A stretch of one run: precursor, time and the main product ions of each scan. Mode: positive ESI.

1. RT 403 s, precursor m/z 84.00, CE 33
MAIN PEAKS (over 25%): 83.79
OTHER PEAKS (up to 25%): 74.02

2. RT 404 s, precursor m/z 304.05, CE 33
MAIN PEAKS (over 25%): 286.84
OTHER PEAKS (up to 25%): 199.11; 111.10; 285.23

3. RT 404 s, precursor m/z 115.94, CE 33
MAIN PEAKS (over 25%): 83.81; 115.91
OTHER PEAKS (up to 25%): 96.93; 86.82; 82.83; 87.97; 98.01; 98.93; 72.90; 68.93; 55.87; 69.90; 73.93

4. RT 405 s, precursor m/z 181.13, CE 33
MAIN PEAKS (over 25%): 133.92; 133.02; 163.08; 134.93
OTHER PEAKS (up to 25%): 148.94; 162.12; 164.10; 131.97; 136.06; 161.03; 152.10

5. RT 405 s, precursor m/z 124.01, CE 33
MAIN PEAKS (over 25%): 106.92; 123.94
OTHER PEAKS (up to 25%): 67.76; 106.01; 94.93; 78.91; 56.94

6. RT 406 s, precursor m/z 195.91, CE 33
MAIN PEAKS (over 25%): 163.95
OTHER PEAKS (up to 25%): 163.11; 181.62; 177.09; 178.07; 179.10

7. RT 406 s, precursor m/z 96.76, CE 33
MAIN PEAKS (over 25%): 96.89
OTHER PEAKS (up to 25%): 78.54

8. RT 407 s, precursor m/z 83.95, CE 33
MAIN PEAKS (over 25%): 83.88
OTHER PEAKS (up to 25%): 82.99

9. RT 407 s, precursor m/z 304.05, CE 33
MAIN PEAKS (over 25%): 286.82
OTHER PEAKS (up to 25%): 198.92; 285.82; 111.04; 272.11; 289.75

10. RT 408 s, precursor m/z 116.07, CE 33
MAIN PEAKS (over 25%): 83.86; 115.98
OTHER PEAKS (up to 25%): 96.86; 86.90; 97.95; 88.05; 55.97; 98.97; 69.98; 73.87; 84.91

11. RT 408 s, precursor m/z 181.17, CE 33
MAIN PEAKS (over 25%): 134.01; 133.10; 135.04; 163.13
OTHER PEAKS (up to 25%): 148.95; 162.17; 132.17; 164.18; 160.93; 136.09; 152.03

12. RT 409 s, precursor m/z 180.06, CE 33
MAIN PEAKS (over 25%): 132.97; 134.06; 163.08; 162.39
OTHER PEAKS (up to 25%): 134.97; 131.93; 161.12; 151.03; 147.02; 123.08; 147.93; 180.11; 152.17; 135.93; 153.16; 149.16; 137.06; 160.00; 145.04; 149.95; 73.94; 164.99; 107.03

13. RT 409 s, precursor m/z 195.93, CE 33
MAIN PEAKS (over 25%): 163.90
OTHER PEAKS (up to 25%): 163.15; 181.71; 178.07; 177.10; 179.08; 167.10

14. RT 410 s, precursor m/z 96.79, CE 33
MAIN PEAKS (over 25%): 96.88
OTHER PEAKS (up to 25%): 78.90; 68.94

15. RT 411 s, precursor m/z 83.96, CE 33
MAIN PEAKS (over 25%): 83.91

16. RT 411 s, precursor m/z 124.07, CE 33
MAIN PEAKS (over 25%): 107.02; 123.95
OTHER PEAKS (up to 25%): 67.88; 106.09; 95.05; 78.83; 56.78; 80.82

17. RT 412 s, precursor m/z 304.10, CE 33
MAIN PEAKS (over 25%): 286.76
OTHER PEAKS (up to 25%): 199.07; 285.17; 110.94; 271.95

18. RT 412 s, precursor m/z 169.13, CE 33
MAIN PEAKS (over 25%): 140.97; 151.05
OTHER PEAKS (up to 25%): 152.14; 149.99; 140.09; 121.95; 123.07; 136.97; 132.93; 131.83; 125.06

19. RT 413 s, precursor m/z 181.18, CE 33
MAIN PEAKS (over 25%): 133.98; 132.97; 135.04; 163.04
OTHER PEAKS (up to 25%): 148.86; 162.00; 132.04; 164.02; 136.09; 160.94; 153.04; 152.01

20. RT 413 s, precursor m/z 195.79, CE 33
MAIN PEAKS (over 25%): 163.98; 163.15
OTHER PEAKS (up to 25%): 176.98; 177.95; 178.95; 181.79; 149.06; 135.14; 167.02; 89.00; 134.04; 132.92; 167.97; 150.06

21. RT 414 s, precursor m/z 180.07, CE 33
MAIN PEAKS (over 25%): 163.00; 132.93; 133.94
OTHER PEAKS (up to 25%): 135.09; 161.89; 131.94; 160.96; 151.00; 146.95; 152.05; 123.04; 180.14; 148.11; 136.07; 137.02; 152.95; 145.03; 149.80; 160.24; 123.86; 149.05; 143.19; 129.03

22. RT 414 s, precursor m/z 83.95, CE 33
MAIN PEAKS (over 25%): 83.90
OTHER PEAKS (up to 25%): 83.10

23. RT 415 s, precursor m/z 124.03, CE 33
MAIN PEAKS (over 25%): 106.88; 123.98
OTHER PEAKS (up to 25%): 67.90; 94.89; 79.00; 56.75

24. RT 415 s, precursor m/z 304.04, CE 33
MAIN PEAKS (over 25%): 286.89
OTHER PEAKS (up to 25%): 199.00; 285.73; 111.07

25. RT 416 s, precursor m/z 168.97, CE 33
MAIN PEAKS (over 25%): 141.06; 150.97
OTHER PEAKS (up to 25%): 149.87; 139.98; 151.90; 121.95; 123.03; 131.98; 136.88; 125.01; 84.85; 133.03; 109.02

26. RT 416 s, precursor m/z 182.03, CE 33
MAIN PEAKS (over 25%): 134.10; 133.09; 135.04
OTHER PEAKS (up to 25%): 163.99; 163.07; 136.04; 165.15; 162.02; 148.78; 160.98; 149.94; 105.01; 180.10

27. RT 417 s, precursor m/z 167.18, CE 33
MAIN PEAKS (over 25%): 148.98; 121.11; 147.96; 138.96; 150.00
OTHER PEAKS (up to 25%): 120.06; 83.98; 137.84; 134.82; 139.96; 122.98; 124.17; 166.99; 133.92; 130.01; 122.00; 131.01; 100.54; 125.09; 131.92; 119.13; 106.90; 104.82; 135.96; 109.07; 101.82; 115.99; 111.05

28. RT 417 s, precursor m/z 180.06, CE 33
MAIN PEAKS (over 25%): 163.05; 133.00; 133.90; 134.94; 162.07
OTHER PEAKS (up to 25%): 131.95; 160.96; 151.00; 146.89; 152.14; 123.05; 180.11; 136.99; 148.03; 119.02; 144.98; 136.09; 137.97; 153.08; 104.91; 148.99; 120.92

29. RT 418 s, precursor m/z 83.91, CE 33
MAIN PEAKS (over 25%): 83.91

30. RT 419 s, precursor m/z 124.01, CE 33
MAIN PEAKS (over 25%): 106.91; 123.95
OTHER PEAKS (up to 25%): 67.78; 105.91; 94.90; 56.88; 78.90; 81.02

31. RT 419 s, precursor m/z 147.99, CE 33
MAIN PEAKS (over 25%): 129.97; 128.91; 101.92; 130.94
OTHER PEAKS (up to 25%): 101.04; 120.91; 119.01; 87.98; 114.98; 73.91; 119.98; 115.98

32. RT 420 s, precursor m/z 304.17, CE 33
MAIN PEAKS (over 25%): 286.84
OTHER PEAKS (up to 25%): 199.13; 111.09; 285.29

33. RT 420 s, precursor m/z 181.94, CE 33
MAIN PEAKS (over 25%): 134.01; 132.97; 134.93
OTHER PEAKS (up to 25%): 163.94; 163.07; 135.91; 162.08; 164.92; 160.94; 149.10; 153.12

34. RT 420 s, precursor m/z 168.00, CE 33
MAIN PEAKS (over 25%): 149.93; 151.02; 140.12; 120.96; 149.00
OTHER PEAKS (up to 25%): 122.06; 138.84; 83.90; 123.03; 134.93; 131.97; 167.93; 84.99; 131.09; 125.07; 135.96; 132.94; 106.96; 111.01; 124.04; 137.02; 104.83; 130.00; 120.00; 110.30; 109.05; 116.99; 140.99

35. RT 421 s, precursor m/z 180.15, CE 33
MAIN PEAKS (over 25%): 133.99; 162.96; 132.95
OTHER PEAKS (up to 25%): 135.04; 161.91; 132.10; 160.88; 150.97; 152.01; 123.01; 180.06; 148.04; 146.82; 136.02; 137.12; 153.05; 160.19

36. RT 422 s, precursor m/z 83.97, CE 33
MAIN PEAKS (over 25%): 83.86

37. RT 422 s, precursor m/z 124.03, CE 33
MAIN PEAKS (over 25%): 106.97; 124.00
OTHER PEAKS (up to 25%): 67.86; 105.95; 94.87; 78.91

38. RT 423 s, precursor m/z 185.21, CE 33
MAIN PEAKS (over 25%): 167.09; 153.00; 168.00; 166.06; 157.00
OTHER PEAKS (up to 25%): 110.08; 139.12; 137.99; 149.09; 155.97; 152.37; 143.18; 150.03; 140.09; 111.05; 125.03; 170.13; 109.10; 140.96; 142.07; 137.28; 82.08; 96.90; 106.04; 148.08; 113.96; 121.10; 158.13

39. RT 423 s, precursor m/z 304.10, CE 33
MAIN PEAKS (over 25%): 286.82
OTHER PEAKS (up to 25%): 199.18; 285.29; 110.93; 287.54

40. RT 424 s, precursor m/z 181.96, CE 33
MAIN PEAKS (over 25%): 134.07; 133.05; 135.01
OTHER PEAKS (up to 25%): 163.93; 163.01; 136.10; 161.97; 165.09; 148.81; 160.91; 153.10

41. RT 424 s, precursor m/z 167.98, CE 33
MAIN PEAKS (over 25%): 149.94; 151.01; 120.97; 140.01; 148.97; 122.07
OTHER PEAKS (up to 25%): 138.91; 122.96; 83.99; 167.89; 131.01; 85.04; 131.91; 125.01; 107.02; 135.93; 138.22; 134.90; 111.01; 124.38; 117.05; 117.98; 109.02; 125.92; 119.38; 104.92; 129.87; 101.84

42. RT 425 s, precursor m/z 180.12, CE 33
MAIN PEAKS (over 25%): 134.00; 163.01; 132.91; 135.01
OTHER PEAKS (up to 25%): 162.00; 160.96; 131.93; 150.94; 152.07; 180.01; 123.07; 146.90; 135.91; 147.92; 153.17; 119.05; 137.01; 149.07; 159.79; 164.09

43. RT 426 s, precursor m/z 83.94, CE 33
MAIN PEAKS (over 25%): 83.76
OTHER PEAKS (up to 25%): 55.04

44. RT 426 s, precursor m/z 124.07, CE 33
MAIN PEAKS (over 25%): 106.94; 124.01
OTHER PEAKS (up to 25%): 106.15; 67.92; 94.94; 78.85; 56.94; 81.01

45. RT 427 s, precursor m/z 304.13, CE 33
MAIN PEAKS (over 25%): 286.88
OTHER PEAKS (up to 25%): 199.16; 286.04; 285.24; 111.02

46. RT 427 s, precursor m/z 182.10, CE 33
MAIN PEAKS (over 25%): 134.05; 132.98; 134.97
OTHER PEAKS (up to 25%): 163.89; 163.18; 135.97; 164.97; 161.94; 104.88; 161.00

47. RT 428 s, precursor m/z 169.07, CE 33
MAIN PEAKS (over 25%): 141.02; 151.04
OTHER PEAKS (up to 25%): 149.93; 152.11; 140.00; 122.04; 122.93; 131.82; 109.06; 133.00

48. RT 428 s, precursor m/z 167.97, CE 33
MAIN PEAKS (over 25%): 149.88; 151.00; 120.93; 149.03; 140.00; 121.91
OTHER PEAKS (up to 25%): 139.06; 83.95; 123.02; 129.97; 84.92; 136.00; 132.02; 168.05; 125.07; 130.96; 107.08; 110.96; 120.01; 104.97; 138.20; 132.99; 134.97; 126.09; 96.84; 134.09; 141.10; 137.21

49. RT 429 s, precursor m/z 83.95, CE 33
MAIN PEAKS (over 25%): 83.86

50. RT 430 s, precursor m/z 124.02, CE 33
MAIN PEAKS (over 25%): 106.88; 123.90
OTHER PEAKS (up to 25%): 67.81; 105.91; 78.96; 95.01; 56.92; 81.04

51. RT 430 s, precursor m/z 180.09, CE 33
MAIN PEAKS (over 25%): 163.05; 134.03; 133.01; 135.05; 162.16
OTHER PEAKS (up to 25%): 161.01; 132.01; 150.94; 122.97; 152.08; 180.02; 148.02; 146.96; 136.02; 144.92; 137.06; 106.92; 120.03; 149.01; 104.99; 144.13; 124.01

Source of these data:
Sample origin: Nicotiana tabacum
Sample: strain: White Burley; material: leaf; method: LC-MS positive ion mode, Thermo LTQ
Project: M-CMV infected Nicotiana tabacum
